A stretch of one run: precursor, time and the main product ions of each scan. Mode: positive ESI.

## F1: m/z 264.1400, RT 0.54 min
84.9597 16
88.9523 27
106.9626 4
119.0863 3
131.9058 5
149.0965 5
159.1168 4
184.9409 4
194.9846 20
202.9507 7
204.9671 11
212.9173 4
212.9363 22
218.9838 34
220.9824 8
221.9826 14
222.8972 14
222.9423 36
222.9784 100
223.0819 5
236.0108 25
240.9064 26
240.9306 18
240.9513 46
241.0917 5
246.1485 5
258.9420 5
260.9605 4

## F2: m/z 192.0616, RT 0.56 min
82.0137 4
86.9925 3
100.0241 14
105.0030 6
110.0084 12
118.0346 4
123.0136 1
128.0189 100
132.9023 3
146.0294 16
151.0349 8

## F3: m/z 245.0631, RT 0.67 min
80.9479 1
101.0248 1
128.0188 1
180.9821 1
186.0999 1
187.0573 4
198.9257 2
198.9918 1
216.9367 1
221.9419 2
226.8908 1
227.0823 1
227.1187 1
245.0628 100

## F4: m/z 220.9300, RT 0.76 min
80.9479 5
82.0138 4
82.9449 5
84.9597 5
90.9765 100
91.0541 1
95.0853 1
100.0242 16
105.0699 1
107.0855 1
118.0346 6
119.0854 2
133.1012 2
147.1168 2
159.0653 1
161.0959 3
165.0546 2
175.0876 1
175.1116 2
177.1022 1
179.9808 34
192.9494 2
192.9852 2
197.9914 33
202.9970 3
203.0812 2
203.1181 7
216.0018 1

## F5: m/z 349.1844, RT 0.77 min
80.9478 12
82.9449 11
84.9597 1
90.9765 3
142.9371 1
164.9202 18
166.9151 1
184.9591 9
220.9339 1
222.8785 3
226.8915 1
234.9616 1
238.8837 1
244.9026 1
256.8946 5
274.9048 11
280.8949 2
287.1288 1
292.9145 3
302.8977 1
307.0807 1
317.1186 5
320.1296 1
320.9055 1
331.0801 1
331.1263 2
331.1631 2
349.1817 100

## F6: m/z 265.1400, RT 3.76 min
93.0697 43
95.0489 45
105.0697 54
109.0646 49
119.0852 72
121.0645 52
123.0801 37
131.0852 45
135.0801 99
145.1008 57
147.0801 57
157.1008 44
159.0800 59
159.1165 82
161.0958 76
165.0906 61
173.0958 50
173.1319 40
175.0749 100
175.1111 71
187.1111 77
189.0907 34
201.1268 82
203.1058 71
211.1111 39
215.1176 74
229.1210 65
247.1346 97

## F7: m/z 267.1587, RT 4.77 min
93.0697 16
99.0439 32
105.0697 15
107.0853 21
109.0646 20
119.0853 16
121.1010 15
123.0802 15
133.1009 15
135.0802 14
145.1009 19
147.1166 14
149.0959 20
161.0959 21
173.0957 16
175.1114 15
189.0908 15
189.1269 21
191.1063 19
203.1062 24
203.1427 16
207.1010 15
221.1167 22
231.1022 15
231.1374 35
249.1117 25
249.1481 38
267.1569 100

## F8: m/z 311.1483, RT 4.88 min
93.0697 40
95.0490 42
99.0438 56
107.0853 48
109.0646 79
119.0853 39
121.0645 38
123.0802 53
127.0751 50
133.1009 39
135.0801 48
139.0751 44
145.1009 39
149.0959 43
153.0908 45
159.1166 38
165.0908 50
175.1113 45
177.0907 40
187.1115 46
205.1218 51
229.1220 51
233.1167 83
247.1324 83
275.1273 89
275.1631 51
293.1377 100
311.1461 88

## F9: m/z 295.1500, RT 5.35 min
93.0697 51
95.0853 61
99.0439 93
107.0853 69
109.0646 80
111.0802 38
119.0853 54
123.0801 64
125.0958 70
131.0854 37
133.1008 45
135.0801 77
137.0957 46
149.0959 46
153.0908 39
157.1009 48
159.1165 77
161.0959 42
175.1114 42
199.1477 38
201.1269 48
217.1219 37
231.1374 60
249.1481 37
259.1325 52
259.1686 39
277.1429 80
295.1521 100

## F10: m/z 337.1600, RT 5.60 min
81.0698 31
93.0696 33
95.0489 27
95.0853 29
105.0697 27
107.0852 39
109.0646 41
119.0852 33
121.0644 27
121.1008 33
123.0801 30
131.0851 26
133.1008 30
135.0801 33
145.1008 34
149.0958 29
157.1008 28
159.1166 27
161.0959 32
231.1374 27
255.1378 31
259.1320 27
273.1479 45
291.1585 26
301.1423 45
301.1784 27
319.1534 61
337.1623 100

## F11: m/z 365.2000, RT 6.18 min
81.0699 54
91.0540 89
93.0697 71
95.0490 53
95.0853 61
99.0439 48
105.0696 60
107.0852 86
109.0646 79
109.1011 58
119.0851 57
123.0800 62
131.0853 53
133.1009 56
135.0801 59
145.1008 58
147.0799 48
149.0961 51
157.1008 60
159.1166 53
165.0907 49
171.1161 51
187.1115 49
283.1680 72
301.1421 53
301.1786 73
329.1739 87
347.1844 100

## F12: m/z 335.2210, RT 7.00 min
81.0699 59
85.0646 44
93.0698 63
95.0853 64
99.0440 43
105.0697 48
107.0853 66
109.0645 47
109.1010 52
119.0853 65
121.1009 58
123.0801 58
133.1008 57
135.0801 46
145.1009 56
147.0801 40
147.1166 51
149.0958 46
157.1010 46
159.1164 59
171.1164 47
271.1685 61
289.1789 43
299.1633 73
299.1994 63
317.1736 100
317.2105 83
335.2231 91

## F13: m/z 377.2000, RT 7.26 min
81.0699 61
93.0698 74
95.0855 72
105.0696 47
107.0854 72
109.0646 61
109.1009 64
111.0439 94
119.0853 59
121.0645 89
121.1008 49
131.0851 48
133.1008 50
135.0800 73
139.0750 40
145.1008 60
147.0802 42
149.0957 50
159.1165 43
161.0956 47
171.1165 45
175.1116 47
313.1787 100
315.1573 46
341.1733 45
341.2106 42
359.1827 64
359.2232 52

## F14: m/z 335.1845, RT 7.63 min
81.0699 32
93.0697 32
95.0854 33
105.0698 27
107.0853 43
109.0646 23
109.1011 34
119.0854 34
121.1010 31
123.0802 23
131.0853 23
133.1009 30
135.0802 23
145.1008 26
147.1165 25
149.0958 23
157.1008 22
159.1167 32
161.0956 23
171.1164 21
173.1319 22
271.1689 38
289.1791 27
299.1631 33
299.1998 36
317.1739 60
317.2103 46
335.1809 100

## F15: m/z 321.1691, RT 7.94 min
81.0700 38
93.0697 33
95.0854 44
105.0697 27
107.0853 52
109.0646 27
109.1009 48
119.0854 42
121.1010 36
133.1009 43
145.1009 32
147.1166 36
149.0230 58
151.1115 33
157.1008 31
159.1164 33
171.1164 28
173.1319 32
229.1581 42
257.1532 43
257.1892 29
275.1633 28
285.1838 41
286.1543 28
303.1571 49
303.1941 56
304.1646 27
321.1661 100

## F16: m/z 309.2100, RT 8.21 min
81.0699 77
85.0647 42
93.0697 58
95.0853 100
97.0646 40
105.0696 45
107.0853 93
109.0645 49
109.1009 83
119.0852 57
121.1009 86
123.0801 45
123.1166 40
133.1007 57
135.1164 98
137.0958 45
145.1008 48
147.1165 59
149.0958 38
155.1063 56
159.1165 54
173.1321 42
187.1477 55
245.1537 41
245.1895 37
273.1841 92
291.1583 38
291.1942 97

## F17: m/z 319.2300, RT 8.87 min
81.0699 61
93.0697 49
95.0853 88
105.0696 48
107.0853 65
109.1009 83
119.0853 63
121.1009 70
125.0957 49
131.0851 47
133.1007 69
135.1163 43
145.1008 56
147.1165 68
157.1008 42
159.1165 57
161.0958 50
161.1320 50
173.1320 54
175.1113 48
203.1427 41
255.2099 42
273.1842 54
283.1686 62
283.2043 42
301.1786 98
301.2147 100
319.2255 94

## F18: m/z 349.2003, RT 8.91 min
81.0698 29
93.0697 26
95.0853 36
105.0696 28
107.0852 40
109.0645 22
109.1009 33
119.0853 29
121.1009 30
123.0802 19
131.0852 20
133.1008 29
135.0800 22
145.1009 30
147.1165 21
149.0960 20
159.1164 24
173.1320 21
271.1682 19
285.1841 33
303.1968 25
313.1782 31
313.2152 25
314.1835 22
331.1877 47
331.2261 28
332.1937 25
349.1952 100

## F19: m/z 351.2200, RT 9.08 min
81.0699 54
93.0697 44
95.0853 80
105.0696 47
107.0853 97
109.0646 41
109.1011 73
119.0854 62
121.1009 65
123.0803 38
131.0852 37
133.1008 61
135.1165 40
145.1008 62
147.1165 57
149.0956 43
159.1166 42
163.1114 38
173.1324 35
175.1478 42
187.1482 41
269.1892 37
287.1996 78
291.1363 40
315.1944 58
315.2312 46
333.2032 100
333.2425 42

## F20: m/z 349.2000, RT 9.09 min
81.0699 34
93.0696 29
95.0854 41
105.0696 32
107.0853 37
109.0646 25
109.1010 42
119.0852 35
121.1008 35
123.0801 24
131.0851 24
133.1008 36
135.0801 24
135.1166 22
145.1008 32
157.1006 24
159.1166 32
171.1165 28
173.1321 28
285.1841 46
303.1940 31
313.1786 32
313.2152 29
314.1834 34
331.1877 50
331.2264 37
332.1946 33
349.1960 100

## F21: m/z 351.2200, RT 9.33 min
81.0699 78
93.0697 70
95.0853 90
105.0696 62
107.0853 100
109.1009 91
119.0852 72
121.1008 84
123.0802 43
123.1164 55
133.1009 74
135.1163 48
145.1009 63
147.1164 58
151.1112 64
159.1164 65
161.1323 56
171.1165 43
173.1321 52
259.2050 43
273.1846 40
287.2002 88
315.1945 76
315.2313 55
316.1983 43
333.2025 72
333.2426 50
334.2088 41

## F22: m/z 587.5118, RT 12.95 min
250.1772 100
519.2615 2
546.4841 15
